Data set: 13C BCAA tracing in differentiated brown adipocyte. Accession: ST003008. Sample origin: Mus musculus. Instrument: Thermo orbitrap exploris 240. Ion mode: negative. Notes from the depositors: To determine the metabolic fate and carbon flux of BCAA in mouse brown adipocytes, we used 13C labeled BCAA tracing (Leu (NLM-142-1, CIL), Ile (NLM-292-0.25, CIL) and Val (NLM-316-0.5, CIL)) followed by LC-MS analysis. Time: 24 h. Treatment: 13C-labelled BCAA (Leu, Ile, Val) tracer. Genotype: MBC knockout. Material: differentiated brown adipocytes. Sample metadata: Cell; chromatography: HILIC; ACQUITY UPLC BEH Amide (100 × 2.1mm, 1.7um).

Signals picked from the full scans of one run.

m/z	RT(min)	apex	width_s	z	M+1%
201.0712	0.31	1.2e5	6	-	-
178.8804	0.53	6.2e5	1	-	-
114.9363	0.53	3.2e5	1	-	-
180.8786	0.53	2.6e5	1	-	-
213.0557	0.53	1.4e5	1	-	-
305.0820	0.53	1.3e5	1	-	-
126.9051	0.54	6.1e5	4	-	-
293.1797	0.54	4.6e5	1	1	18
87.0087	0.54	3.7e5	2	-	-
155.8742	0.54	2.8e5	1	-	-
124.0074	0.54	2.6e5	2	-	-
353.1997	0.54	1.0e6	2	-	-
227.9973	0.54	1.0e6	3	1	10
351.2203	0.54	9.7e5	3	-	-
379.2516	0.54	8.3e5	3	1	20
209.0853	0.54	7.5e5	2	-	-
309.1744	0.54	6.2e5	1	1	14
156.9909	0.54	5.2e5	14	-	-
195.0697	0.54	5.2e5	2	-	-
181.0540	0.54	5.1e5	3	-	-
279.1636	0.54	4.4e5	1	-	-
424.1773	0.54	3.9e5	2	-	-
252.0735	0.54	3.8e5	2	-	-
365.2670	0.54	3.6e5	2	1	27
208.9405	0.54	3.3e5	2	-	-
316.9362	0.54	3.0e5	4	-	-
88.0040	0.54	2.4e5	3	-	-
94.9806	0.54	2.4e5	11	-	-
411.2420	0.54	2.0e5	1	-	-
279.1271	0.54	1.9e5	2	-	-
156.0014	0.54	1.6e5	31	-	-
337.2060	0.54	1.5e5	1	-	-
134.0473	0.54	1.4e5	27	-	-
96.9601	0.54	1.3e5	11	-	-
367.2157	0.54	1.1e5	1	-	-
171.1390	0.54	1.1e5	1	-	-
230.9969	0.54	8.2e4	1	-	-
207.0696	0.54	7.6e4	1	-	-
367.3578	0.54	7.6e4	1	-	-
198.9803	0.54	7.5e4	1	-	-
421.2027	0.54	1.1e6	2	1	24
353.2152	0.54	7.2e5	2	-	-
187.0070	0.54	6.5e5	2	-	-
213.9638	0.54	5.1e5	3	-	-
423.1609	0.54	5.0e5	2	-	-
305.1759	0.54	5.0e5	2	-	-
172.9913	0.54	4.5e5	3	-	-
687.3736	0.54	4.4e5	1	-	-
465.2891	0.54	3.9e5	2	-	-
314.9389	0.54	3.7e5	2	-	-
315.1365	0.54	3.5e5	2	-	-
469.2840	0.54	3.4e5	1	-	-
489.1905	0.54	3.2e5	2	-	-
226.0180	0.54	3.0e5	3	-	-
455.2683	0.54	3.0e5	2	-	-
258.1218	0.54	2.9e5	2	-	-
160.9566	0.54	2.8e5	2	-	-
425.2575	0.54	2.7e5	1	-	-
179.0380	0.54	2.6e5	3	-	-
417.2101	0.54	2.4e5	3	-	-
117.9287	0.54	2.4e5	13	-	-
213.0154	0.54	2.4e5	4	-	-
179.0561	0.54	2.3e5	4	-	-
426.1357	0.54	2.3e5	3	-	-
337.1329	0.54	2.2e5	2	-	-
383.1421	0.54	2.2e5	4	-	-
248.0801	0.54	2.0e5	4	-	-
481.2995	0.54	1.9e5	1	-	-
201.0227	0.54	1.8e5	3	-	-
116.0354	0.54	1.8e5	13	-	-
437.1768	0.54	1.7e5	2	-	-
495.1397	0.54	1.6e5	2	-	-
233.0854	0.54	1.6e5	2	-	-
162.9536	0.54	1.4e5	2	-	-
505.1641	0.54	1.3e5	2	-	-
135.9711	0.54	1.0e5	4	-	-
121.0314	0.54	1.0e5	6	-	-
136.9912	0.54	9.8e4	21	-	-
112.0041	0.54	6.9e4	3	-	-
174.0020	0.54	6.8e4	4	-	-
659.3424	0.55	1.0e6	2	1	44
212.0023	0.55	9.2e5	3	-	-
673.3578	0.55	7.0e5	2	1	44
167.0383	0.55	6.6e5	3	-	-
665.3916	0.55	6.1e5	2	1	39
73.0295	0.55	5.0e5	27	-	-
81.2968	0.55	3.7e5	2	-	-
411.0938	0.55	2.7e5	2	-	-
183.0088	0.55	2.1e5	3	-	-
689.3321	0.55	1.9e5	2	-	-
94.0047	0.55	1.9e5	38	-	-
72.9931	0.55	1.7e5	4	-	-
269.2486	0.55	1.5e5	5	-	-
155.9609	0.55	1.4e5	5	-	-
114.9341	0.55	1.4e5	3	-	-
129.0306	0.55	1.3e5	14	-	-
183.0118	0.56	1.1e6	3	1	15
645.3268	0.56	8.5e5	3	-	-
483.1694	0.56	8.0e5	3	-	-
281.0596	0.56	7.2e5	3	-	-
